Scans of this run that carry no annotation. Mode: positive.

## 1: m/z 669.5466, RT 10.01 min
149.044 | 14%; 159.118 | 15%; 171.124 | 18%; 181.123 | 28%; 186.047 | 12%; 198.133 | 13%; 202.020 | 13%; 210.100 | 15%; 219.167 | 15%; 259.159 | 12%; 263.254 | 14%; 293.203 | 12%; 314.999 | 15%; 320.250 | 20%; 321.247 | 26%; 322.247 | 17%; 322.869 | 16%; 347.105 | 13%; 349.275 | 28%; 395.178 | 14%; 420.106 | 15%; 423.141 | 13%; 426.521 | 14%; 427.264 | 16%; 429.037 | 17%; 521.028 | 15%; 537.496 | 22%; 554.304 | 13%; 575.583 | 13%; 587.033 | 12%; 603.990 | 13%; 605.267 | 16%; 623.020 | 18%; 625.507 | 16%; 667.536 | 83%; 669.545 | 100%

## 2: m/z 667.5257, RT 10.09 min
159.037 | 5%; 163.111 | 6%; 172.029 | 7%; 184.020 | 8%; 187.154 | 5%; 188.021 | 5%; 191.023 | 6%; 195.031 | 5%; 195.066 | 6%; 227.074 | 7%; 229.094 | 6%; 242.041 | 8%; 251.127 | 9%; 256.044 | 6%; 256.127 | 5%; 280.135 | 5%; 282.075 | 7%; 298.092 | 5%; 306.965 | 8%; 308.294 | 6%; 310.983 | 7%; 349.274 | 13%; 369.229 | 5%; 378.231 | 6%; 385.232 | 8%; 400.100 | 6%; 407.220 | 7%; 424.229 | 6%; 451.258 | 6%; 559.489 | 7%; 586.522 | 6%; 605.519 | 6%; 622.016 | 8%; 647.601 | 5%; 665.328 | 5%; 667.528 | 100%

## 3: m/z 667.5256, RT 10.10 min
115.957 | 9%; 115.986 | 9%; 121.011 | 7%; 166.143 | 8%; 176.984 | 10%; 181.030 | 11%; 193.151 | 9%; 198.047 | 8%; 200.040 | 8%; 207.112 | 7%; 210.042 | 8%; 224.062 | 11%; 224.924 | 8%; 227.029 | 7%; 237.101 | 7%; 243.038 | 7%; 244.915 | 11%; 250.041 | 8%; 266.058 | 7%; 271.061 | 8%; 285.004 | 7%; 289.125 | 9%; 315.199 | 8%; 321.252 | 13%; 331.196 | 8%; 350.290 | 11%; 356.248 | 12%; 364.328 | 9%; 379.127 | 8%; 382.074 | 7%; 386.018 | 7%; 386.187 | 8%; 540.474 | 8%; 550.986 | 7%; 622.035 | 10%; 667.531 | 100%

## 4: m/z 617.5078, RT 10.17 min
114.983 | 26%; 117.958 | 18%; 145.097 | 19%; 166.096 | 17%; 193.129 | 17%; 193.162 | 32%; 195.162 | 16%; 206.965 | 20%; 225.065 | 17%; 227.056 | 13%; 251.057 | 12%; 261.892 | 10%; 292.912 | 16%; 294.139 | 12%; 319.224 | 12%; 329.008 | 11%; 332.239 | 21%; 339.164 | 14%; 373.964 | 12%; 391.984 | 16%; 449.236 | 16%; 451.260 | 27%; 455.977 | 22%; 472.236 | 14%; 533.451 | 18%; 539.923 | 12%; 540.003 | 39%; 557.375 | 13%; 558.035 | 18%; 559.511 | 22%; 578.367 | 16%; 601.535 | 13%; 615.459 | 11%; 615.502 | 10%; 615.575 | 28%; 617.502 | 100%

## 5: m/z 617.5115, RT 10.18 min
109.042 | 7%; 163.114 | 5%; 193.127 | 10%; 193.158 | 17%; 194.159 | 13%; 229.173 | 8%; 264.275 | 7%; 267.000 | 5%; 274.215 | 6%; 281.288 | 6%; 299.192 | 12%; 308.288 | 6%; 329.948 | 6%; 331.118 | 5%; 354.030 | 6%; 373.976 | 5%; 381.368 | 5%; 421.034 | 5%; 451.257 | 7%; 452.266 | 6%; 455.978 | 7%; 457.245 | 5%; 458.015 | 7%; 477.993 | 7%; 478.972 | 5%; 479.309 | 7%; 517.994 | 5%; 540.002 | 16%; 549.448 | 6%; 558.016 | 5%; 570.822 | 8%; 573.474 | 6%; 583.098 | 6%; 615.501 | 5%; 615.937 | 5%; 617.513 | 100%

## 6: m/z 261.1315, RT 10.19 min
98.965 | 12%; 136.099 | 7%; 139.938 | 4%; 146.011 | 7%; 153.136 | 6%; 159.094 | 8%; 161.973 | 8%; 177.990 | 7%; 193.910 | 7%; 203.072 | 5%; 203.185 | 8%; 206.142 | 9%; 210.892 | 7%; 211.896 | 6%; 222.859 | 5%; 228.894 | 7%; 233.904 | 14%; 261.133 | 100%

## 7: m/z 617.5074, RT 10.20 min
121.053 | 12%; 127.987 | 9%; 132.103 | 10%; 188.997 | 10%; 193.091 | 7%; 193.159 | 26%; 194.163 | 14%; 195.947 | 6%; 200.054 | 8%; 227.122 | 7%; 233.021 | 11%; 257.228 | 8%; 271.203 | 6%; 282.131 | 8%; 287.864 | 6%; 299.194 | 27%; 327.230 | 5%; 327.961 | 9%; 328.238 | 5%; 369.362 | 9%; 393.252 | 5%; 410.997 | 9%; 415.359 | 5%; 415.989 | 7%; 439.317 | 5%; 451.262 | 9%; 452.270 | 6%; 477.988 | 11%; 485.161 | 6%; 535.033 | 8%; 540.017 | 7%; 556.338 | 7%; 558.027 | 8%; 582.462 | 7%; 615.500 | 7%; 617.516 | 100%

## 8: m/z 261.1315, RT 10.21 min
115.962 | 15%; 161.108 | 11%; 168.982 | 9%; 170.998 | 7%; 174.010 | 8%; 174.924 | 9%; 203.893 | 8%; 219.085 | 10%; 220.875 | 5%; 228.896 | 9%; 228.914 | 6%; 230.892 | 9%; 243.889 | 11%; 256.874 | 5%; 261.134 | 100%

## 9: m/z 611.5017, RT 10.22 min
112.080 | 14%; 149.040 | 10%; 174.021 | 21%; 183.014 | 20%; 201.129 | 13%; 227.160 | 14%; 231.084 | 14%; 241.093 | 17%; 242.019 | 12%; 259.046 | 14%; 269.972 | 13%; 283.278 | 12%; 307.027 | 12%; 321.122 | 19%; 322.992 | 15%; 355.064 | 10%; 357.156 | 20%; 357.940 | 12%; 361.029 | 12%; 364.407 | 12%; 407.164 | 19%; 441.223 | 17%; 447.351 | 17%; 451.248 | 11%; 468.334 | 14%; 479.973 | 13%; 497.117 | 11%; 501.963 | 17%; 543.418 | 13%; 553.424 | 13%; 567.961 | 22%; 608.433 | 15%; 609.365 | 13%; 609.452 | 12%; 609.486 | 12%; 611.504 | 100%

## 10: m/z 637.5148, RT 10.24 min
169.089 | 21%; 218.206 | 11%; 231.207 | 16%; 239.079 | 19%; 249.149 | 7%; 250.041 | 16%; 262.257 | 20%; 302.236 | 16%; 325.026 | 14%; 328.988 | 8%; 341.801 | 15%; 350.270 | 7%; 355.228 | 14%; 357.149 | 12%; 363.184 | 9%; 369.995 | 9%; 393.214 | 14%; 395.319 | 13%; 413.192 | 10%; 419.009 | 7%; 446.989 | 12%; 453.961 | 12%; 460.981 | 7%; 467.413 | 12%; 517.973 | 12%; 541.959 | 11%; 547.184 | 9%; 551.994 | 8%; 556.367 | 15%; 570.118 | 12%; 575.350 | 8%; 616.915 | 15%; 634.425 | 12%; 635.427 | 13%; 635.513 | 13%; 637.518 | 100%

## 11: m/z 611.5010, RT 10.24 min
115.962 | 7%; 184.891 | 7%; 190.902 | 7%; 191.008 | 9%; 201.036 | 6%; 209.128 | 9%; 213.017 | 8%; 221.087 | 7%; 233.016 | 6%; 256.262 | 6%; 261.889 | 5%; 277.149 | 4%; 282.278 | 19%; 302.999 | 7%; 311.304 | 10%; 324.322 | 3%; 341.165 | 6%; 371.101 | 6%; 381.163 | 9%; 410.001 | 7%; 431.349 | 7%; 511.960 | 4%; 553.464 | 5%; 557.436 | 5%; 588.375 | 6%; 608.146 | 7%; 609.346 | 7%; 609.411 | 5%; 609.479 | 15%; 611.504 | 100%

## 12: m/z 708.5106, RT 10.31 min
439.202 | 13%; 440.208 | 5%; 495.266 | 75%; 496.271 | 33%; 551.328 | 100%; 552.331 | 33%; 553.338 | 5%; 607.389 | 77%; 608.395 | 28%; 609.395 | 9%; 663.454 | 52%; 664.451 | 21%; 665.453 | 8%

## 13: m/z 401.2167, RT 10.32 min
115.965 | 21%; 116.971 | 7%; 117.958 | 17%; 126.985 | 9%; 131.971 | 8%; 133.976 | 8%; 135.973 | 7%; 146.945 | 8%; 147.120 | 8%; 149.986 | 8%; 151.980 | 8%; 243.886 | 8%; 247.021 | 7%; 257.965 | 16%; 261.011 | 9%; 264.109 | 8%; 278.085 | 7%; 287.983 | 10%; 297.124 | 12%; 298.106 | 8%; 308.973 | 7%; 326.143 | 6%; 327.242 | 7%; 337.990 | 7%; 344.654 | 12%; 351.960 | 7%; 352.682 | 100%; 353.182 | 56%; 353.679 | 48%; 354.187 | 16%; 354.690 | 9%; 354.956 | 9%; 355.175 | 13%; 359.998 | 12%; 379.699 | 8%; 397.965 | 8%

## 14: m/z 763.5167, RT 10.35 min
101.070 | 100%; 168.077 | 11%; 177.018 | 14%; 184.069 | 11%; 187.010 | 20%; 193.082 | 14%; 193.905 | 12%; 275.886 | 18%; 285.143 | 14%; 315.086 | 18%; 334.314 | 15%; 336.931 | 13%; 345.200 | 24%; 348.208 | 13%; 363.292 | 12%; 399.278 | 18%; 401.265 | 20%; 408.939 | 12%; 415.280 | 14%; 461.294 | 11%; 464.347 | 18%; 465.021 | 18%; 483.227 | 12%; 521.176 | 18%; 543.009 | 13%; 543.474 | 20%; 550.861 | 13%; 583.296 | 11%; 599.404 | 12%; 603.963 | 12%; 625.484 | 11%; 643.013 | 14%; 664.296 | 13%; 692.422 | 12%; 719.348 | 13%; 760.571 | 16%

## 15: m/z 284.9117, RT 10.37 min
133.971 | 12%; 145.951 | 15%; 158.998 | 9%; 159.868 | 19%; 169.981 | 11%; 190.886 | 10%; 192.879 | 14%; 194.871 | 38%; 201.853 | 11%; 202.858 | 29%; 210.885 | 80%; 213.898 | 21%; 215.889 | 100%; 216.897 | 11%; 217.887 | 33%; 220.870 | 35%; 221.868 | 10%; 222.878 | 8%; 226.885 | 10%; 228.893 | 21%; 230.857 | 22%; 230.888 | 13%; 230.908 | 15%; 231.858 | 16%; 232.870 | 9%; 233.863 | 12%; 233.897 | 31%; 234.894 | 15%; 236.894 | 11%; 238.878 | 21%; 240.871 | 22%; 248.875 | 9%; 251.911 | 15%; 252.902 | 15%; 256.886 | 13%; 261.898 | 21%

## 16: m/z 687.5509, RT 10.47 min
97.044 | 7%; 119.958 | 6%; 184.064 | 6%; 201.039 | 7%; 217.104 | 7%; 243.104 | 8%; 250.982 | 7%; 267.060 | 7%; 322.801 | 7%; 339.286 | 100%; 340.291 | 17%; 348.974 | 7%; 353.225 | 10%; 365.269 | 7%; 371.257 | 66%; 372.255 | 18%; 373.275 | 9%; 419.030 | 7%; 422.249 | 7%; 424.053 | 8%; 436.223 | 7%; 447.382 | 7%; 462.998 | 7%; 521.483 | 6%; 559.511 | 9%; 570.165 | 8%; 592.400 | 7%; 603.947 | 9%; 605.837 | 6%; 629.376 | 9%; 646.912 | 10%; 671.432 | 7%; 684.475 | 9%; 684.537 | 9%; 685.441 | 66%; 687.558 | 6%

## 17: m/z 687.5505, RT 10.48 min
140.970 | 8%; 147.998 | 7%; 192.917 | 6%; 254.099 | 6%; 265.186 | 7%; 294.944 | 7%; 295.088 | 7%; 297.168 | 6%; 301.211 | 8%; 308.183 | 8%; 319.047 | 6%; 331.255 | 8%; 339.286 | 100%; 340.295 | 12%; 341.077 | 9%; 344.218 | 12%; 348.278 | 7%; 349.216 | 8%; 371.256 | 33%; 372.259 | 24%; 405.212 | 6%; 423.213 | 9%; 425.160 | 6%; 479.050 | 8%; 489.211 | 8%; 547.475 | 6%; 555.293 | 7%; 559.520 | 11%; 619.523 | 8%; 627.274 | 8%; 644.989 | 7%; 651.969 | 7%; 671.795 | 9%; 683.927 | 7%; 684.591 | 8%; 685.435 | 44%

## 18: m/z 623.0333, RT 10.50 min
125.020 | 9%; 168.024 | 7%; 173.140 | 7%; 185.034 | 7%; 186.961 | 8%; 189.055 | 7%; 235.174 | 7%; 238.091 | 6%; 245.904 | 8%; 269.935 | 8%; 289.941 | 11%; 290.016 | 8%; 299.012 | 7%; 333.942 | 8%; 351.959 | 6%; 354.948 | 7%; 355.039 | 11%; 373.969 | 8%; 393.970 | 12%; 413.972 | 14%; 416.033 | 7%; 455.996 | 23%; 476.006 | 15%; 477.991 | 28%; 479.001 | 7%; 479.031 | 7%; 489.179 | 6%; 494.020 | 6%; 519.998 | 7%; 540.008 | 78%; 540.081 | 7%; 540.737 | 9%; 541.005 | 25%; 558.014 | 27%; 602.036 | 7%; 623.033 | 100%

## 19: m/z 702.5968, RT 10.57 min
106.966 | 20%; 147.081 | 13%; 170.962 | 16%; 191.097 | 24%; 204.988 | 22%; 221.120 | 21%; 229.047 | 17%; 233.112 | 34%; 251.044 | 14%; 259.172 | 17%; 275.191 | 16%; 301.209 | 29%; 315.191 | 13%; 315.229 | 13%; 349.278 | 15%; 355.230 | 37%; 356.223 | 12%; 365.182 | 13%; 369.014 | 20%; 371.051 | 13%; 394.246 | 21%; 403.121 | 24%; 411.283 | 12%; 515.095 | 18%; 557.001 | 13%; 565.023 | 14%; 567.193 | 16%; 633.482 | 14%; 635.485 | 15%; 653.579 | 13%; 669.462 | 12%; 670.564 | 44%; 672.596 | 12%; 700.456 | 13%; 700.574 | 23%; 702.599 | 100%

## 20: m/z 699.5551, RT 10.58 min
151.067 | 13%; 175.036 | 11%; 191.105 | 14%; 200.956 | 9%; 207.099 | 9%; 225.052 | 9%; 233.115 | 12%; 280.985 | 11%; 297.133 | 10%; 304.848 | 11%; 309.147 | 13%; 314.219 | 13%; 315.192 | 12%; 319.229 | 10%; 329.002 | 9%; 329.124 | 10%; 349.279 | 11%; 355.222 | 14%; 369.216 | 10%; 369.240 | 9%; 393.200 | 13%; 393.235 | 100%; 394.240 | 27%; 402.258 | 23%; 483.330 | 9%; 515.343 | 11%; 599.363 | 9%; 670.577 | 9%; 671.513 | 9%; 671.588 | 18%; 672.595 | 11%; 696.047 | 9%; 696.644 | 10%; 697.411 | 11%; 697.563 | 15%; 699.553 | 16%

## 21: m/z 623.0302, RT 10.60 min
127.993 | 10%; 188.012 | 10%; 198.011 | 12%; 205.964 | 8%; 247.927 | 9%; 267.967 | 12%; 269.933 | 10%; 271.135 | 11%; 291.936 | 10%; 323.123 | 10%; 331.003 | 10%; 331.948 | 32%; 340.347 | 9%; 351.959 | 13%; 363.982 | 9%; 393.964 | 13%; 393.990 | 12%; 395.903 | 9%; 412.041 | 9%; 413.973 | 15%; 415.977 | 8%; 453.269 | 12%; 455.984 | 23%; 457.340 | 8%; 457.987 | 17%; 475.995 | 18%; 477.990 | 34%; 478.995 | 13%; 540.008 | 89%; 541.010 | 13%; 556.470 | 11%; 558.020 | 39%; 560.521 | 10%; 621.361 | 9%; 621.416 | 14%; 623.026 | 100%

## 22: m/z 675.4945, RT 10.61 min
158.969 | 8%; 175.032 | 7%; 177.015 | 8%; 180.959 | 6%; 180.994 | 6%; 199.090 | 7%; 200.031 | 10%; 226.951 | 16%; 271.060 | 7%; 285.102 | 8%; 291.123 | 10%; 305.138 | 4%; 325.197 | 7%; 335.269 | 4%; 342.041 | 11%; 393.236 | 100%; 394.244 | 10%; 401.054 | 10%; 462.079 | 6%; 473.004 | 8%; 499.800 | 11%; 520.318 | 8%; 541.282 | 7%; 554.464 | 5%; 592.405 | 7%; 594.017 | 6%; 609.374 | 6%; 611.439 | 8%; 611.984 | 10%; 616.470 | 10%; 631.380 | 8%; 633.477 | 10%; 634.174 | 11%; 635.351 | 8%; 638.563 | 9%; 672.547 | 7%

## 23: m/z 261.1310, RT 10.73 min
115.965 | 6%; 136.175 | 17%; 185.044 | 29%; 195.072 | 12%; 202.818 | 7%; 205.118 | 8%; 228.892 | 20%; 230.884 | 9%; 256.896 | 14%; 261.134 | 100%

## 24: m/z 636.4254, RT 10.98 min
120.986 | 11%; 133.977 | 10%; 161.008 | 10%; 175.036 | 7%; 210.937 | 9%; 226.945 | 13%; 264.861 | 9%; 288.982 | 10%; 297.009 | 7%; 301.211 | 7%; 308.187 | 8%; 309.972 | 8%; 351.012 | 8%; 364.980 | 10%; 393.237 | 6%; 396.210 | 14%; 399.056 | 10%; 419.044 | 12%; 439.231 | 9%; 449.327 | 11%; 478.196 | 7%; 481.976 | 6%; 486.091 | 10%; 500.922 | 10%; 501.357 | 6%; 515.438 | 6%; 525.005 | 9%; 543.333 | 6%; 553.946 | 10%; 567.194 | 10%; 585.096 | 5%; 598.117 | 5%; 633.382 | 5%; 633.432 | 6%; 634.515 | 6%; 636.427 | 100%

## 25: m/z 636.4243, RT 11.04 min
168.988 | 18%; 221.124 | 20%; 222.980 | 12%; 249.947 | 16%; 292.145 | 10%; 319.056 | 9%; 324.996 | 23%; 358.239 | 12%; 361.169 | 14%; 383.234 | 27%; 396.298 | 14%; 414.891 | 13%; 420.222 | 19%; 435.225 | 16%; 451.262 | 14%; 537.014 | 14%; 634.160 | 10%; 634.461 | 18%; 636.424 | 100%

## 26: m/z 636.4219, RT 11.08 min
129.986 | 21%; 153.059 | 15%; 176.065 | 12%; 199.026 | 13%; 213.043 | 10%; 226.960 | 25%; 241.939 | 15%; 273.075 | 16%; 332.990 | 13%; 334.268 | 13%; 353.160 | 14%; 355.107 | 24%; 379.184 | 8%; 395.985 | 9%; 396.225 | 10%; 403.209 | 10%; 414.242 | 12%; 432.960 | 12%; 438.228 | 17%; 441.117 | 22%; 443.765 | 8%; 457.050 | 11%; 464.336 | 10%; 477.201 | 9%; 523.241 | 11%; 535.283 | 9%; 549.233 | 9%; 549.263 | 14%; 567.040 | 8%; 568.315 | 14%; 568.985 | 8%; 593.291 | 14%; 594.002 | 14%; 597.025 | 11%; 634.449 | 8%; 636.421 | 100%

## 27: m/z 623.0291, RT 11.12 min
145.010 | 10%; 168.002 | 12%; 186.963 | 9%; 213.009 | 10%; 214.016 | 10%; 225.931 | 11%; 248.921 | 12%; 258.958 | 15%; 281.001 | 10%; 287.950 | 11%; 290.935 | 12%; 331.956 | 15%; 344.188 | 12%; 353.952 | 10%; 365.137 | 10%; 387.002 | 18%; 393.964 | 29%; 395.970 | 17%; 413.989 | 16%; 417.273 | 11%; 419.017 | 9%; 455.987 | 15%; 456.002 | 18%; 457.981 | 12%; 475.989 | 40%; 477.982 | 59%; 494.011 | 9%; 520.011 | 12%; 540.011 | 78%; 541.013 | 20%; 554.059 | 9%; 558.012 | 26%; 563.047 | 11%; 602.046 | 10%; 621.370 | 13%; 623.030 | 100%

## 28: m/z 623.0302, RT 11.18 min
105.972 | 11%; 183.950 | 11%; 184.097 | 14%; 225.938 | 26%; 235.108 | 12%; 288.929 | 13%; 291.929 | 13%; 292.927 | 11%; 298.935 | 13%; 303.143 | 12%; 321.164 | 11%; 331.961 | 30%; 334.327 | 13%; 354.943 | 10%; 363.139 | 20%; 371.132 | 12%; 374.942 | 16%; 375.032 | 12%; 393.936 | 11%; 393.972 | 15%; 395.985 | 15%; 396.980 | 11%; 413.982 | 11%; 414.976 | 18%; 416.956 | 17%; 452.272 | 11%; 455.006 | 11%; 455.977 | 29%; 475.990 | 35%; 477.991 | 29%; 519.984 | 13%; 540.006 | 100%; 558.018 | 22%; 574.168 | 11%; 620.460 | 14%; 623.026 | 56%

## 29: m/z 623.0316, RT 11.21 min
165.011 | 26%; 176.069 | 14%; 190.973 | 17%; 245.934 | 13%; 252.935 | 21%; 274.911 | 15%; 287.154 | 16%; 289.937 | 19%; 290.936 | 15%; 309.948 | 18%; 317.209 | 14%; 350.932 | 15%; 352.940 | 13%; 394.061 | 15%; 411.988 | 15%; 413.984 | 47%; 415.975 | 20%; 416.958 | 21%; 420.992 | 21%; 452.287 | 15%; 455.976 | 24%; 456.013 | 15%; 457.007 | 15%; 457.963 | 17%; 475.991 | 45%; 477.988 | 28%; 492.949 | 13%; 511.114 | 14%; 520.031 | 16%; 540.000 | 82%; 540.978 | 15%; 541.039 | 17%; 556.442 | 17%; 558.027 | 20%; 620.635 | 14%; 623.029 | 100%

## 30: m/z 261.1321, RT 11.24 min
161.037 | 9%; 162.111 | 7%; 175.034 | 13%; 185.047 | 12%; 212.877 | 17%; 214.021 | 18%; 261.133 | 100%

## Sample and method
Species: Oculina patagonica
Mass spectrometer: maXis
Sample: method: C18 reversed phase, ESI positive, maXis Q-TOF; setting: 28 °C; material: coral tissue; treatment: infected with both Vibrio species
Project: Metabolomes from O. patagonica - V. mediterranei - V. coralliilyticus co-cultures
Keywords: Coral, vibrio, Coral bleaching
Accession: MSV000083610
